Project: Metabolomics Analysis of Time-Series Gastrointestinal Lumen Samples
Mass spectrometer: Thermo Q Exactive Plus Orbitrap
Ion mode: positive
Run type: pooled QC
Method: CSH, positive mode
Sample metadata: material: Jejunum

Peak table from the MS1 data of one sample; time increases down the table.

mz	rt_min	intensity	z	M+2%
198.178	7.41	2.8e5	-	-
288.923	7.42	5.4e5	-	-
787.603	7.42	4.0e5	-	-
214.110	7.42	2.6e5	-	-
667.530	7.43	4.7e5	1	-
214.071	7.43	3.2e5	-	-
369.353	7.43	2.5e5	-	-
820.667	7.43	1.9e5	1	-
690.606	7.43	1.7e5	-	-
871.577	7.43	5.3e5	1	-
662.575	7.44	1.4e5	-	-
214.958	7.45	1.8e5	-	-
213.229	7.45	1.7e5	-	-
180.160	7.45	1.4e5	-	-
284.911	7.46	1.4e5	-	-
630.582	7.47	2.0e5	1	-
214.031	7.49	6.0e5	-	-
214.145	7.49	5.0e5	-	-
252.047	7.49	2.4e5	-	-
214.064	7.49	1.6e5	-	-
410.858	7.49	1.5e5	-	-
334.237	7.49	1.4e5	-	-
397.381	7.49	1.4e5	-	-
198.178	7.50	2.4e5	-	-
745.598	7.50	1.5e5	1	-
815.704	7.51	2.1e5	1	-
209.202	7.51	1.7e5	-	-
654.570	7.52	3.7e5	1	-
659.526	7.53	3.6e5	1	-
424.898	7.53	2.2e5	-	-
346.882	7.53	1.4e5	-	-
682.595	7.55	3.0e5	1	-
159.027	7.55	1.4e5	-	-
828.696	7.56	4.2e5	1	12
764.679	7.56	2.9e5	1	-
601.519	7.56	1.6e5	1	-
196.181	7.56	1.6e5	-	-
810.684	7.57	1.6e5	1	-
196.160	7.59	1.6e5	-	-
701.515	7.59	6.3e5	1	16
750.664	7.59	4.4e5	1	-
859.646	7.59	2.0e5	1	-
832.244	7.60	7.8e5	-	-
833.245	7.60	6.9e5	1	38
130.162	7.60	1.7e5	-	-
198.197	7.60	1.4e5	-	-
1010.813	7.62	1.8e5	-	-
214.035	7.62	7.0e5	-	-
635.504	7.63	4.5e5	1	9
214.113	7.63	1.9e5	-	-
198.197	7.63	1.5e5	-	-
614.575	7.64	3.8e5	1	-
198.178	7.64	3.0e5	-	-
214.149	7.65	7.0e5	-	-
1009.809	7.65	2.0e5	-	-
576.538	7.65	1.4e5	-	-
139.124	7.67	7.9e5	-	-
198.181	7.67	2.9e5	-	-
436.329	7.67	2.2e5	-	-
661.520	7.68	9.4e5	1	16
214.145	7.68	6.8e5	-	-
1035.825	7.68	3.1e5	-	-
196.162	7.68	1.4e5	-	-
131.163	7.69	8.9e5	-	-
668.622	7.69	7.4e5	1	-
214.031	7.69	6.1e5	-	-
605.553	7.69	3.3e5	1	-
724.684	7.69	2.2e5	-	-
710.669	7.69	2.1e5	1	-
1268.100	7.69	2.0e5	1	-
713.533	7.69	1.6e5	1	-
214.106	7.70	4.5e5	-	-
214.034	7.71	7.1e5	-	-
196.160	7.71	1.8e5	-	-
216.082	7.71	1.5e5	-	-
666.606	7.72	7.1e5	1	-
1036.828	7.72	2.4e5	-	-
214.068	7.72	2.3e5	-	-
214.116	7.72	1.8e5	-	-
139.124	7.73	6.8e5	-	-
687.536	7.73	3.6e5	1	-
694.637	7.73	1.6e5	-	-
214.075	7.73	5.4e5	-	-
356.911	7.73	3.1e5	-	-
648.632	7.73	2.9e5	1	-
834.683	7.73	2.0e5	-	-
196.181	7.75	1.6e5	-	-
670.614	7.76	4.7e5	1	-
466.887	7.76	2.1e5	-	-
213.228	7.76	1.4e5	-	-
644.598	7.77	7.9e5	1	6
214.031	7.77	6.0e5	-	-
622.616	7.78	4.1e5	1	-
139.124	7.79	7.0e5	-	-
214.146	7.80	6.0e5	-	-
196.181	7.80	1.8e5	-	-
852.694	7.80	1.7e5	-	-
661.541	7.83	3.2e5	1	-
698.648	7.83	2.8e5	-	-
1010.791	7.83	1.8e5	-	-
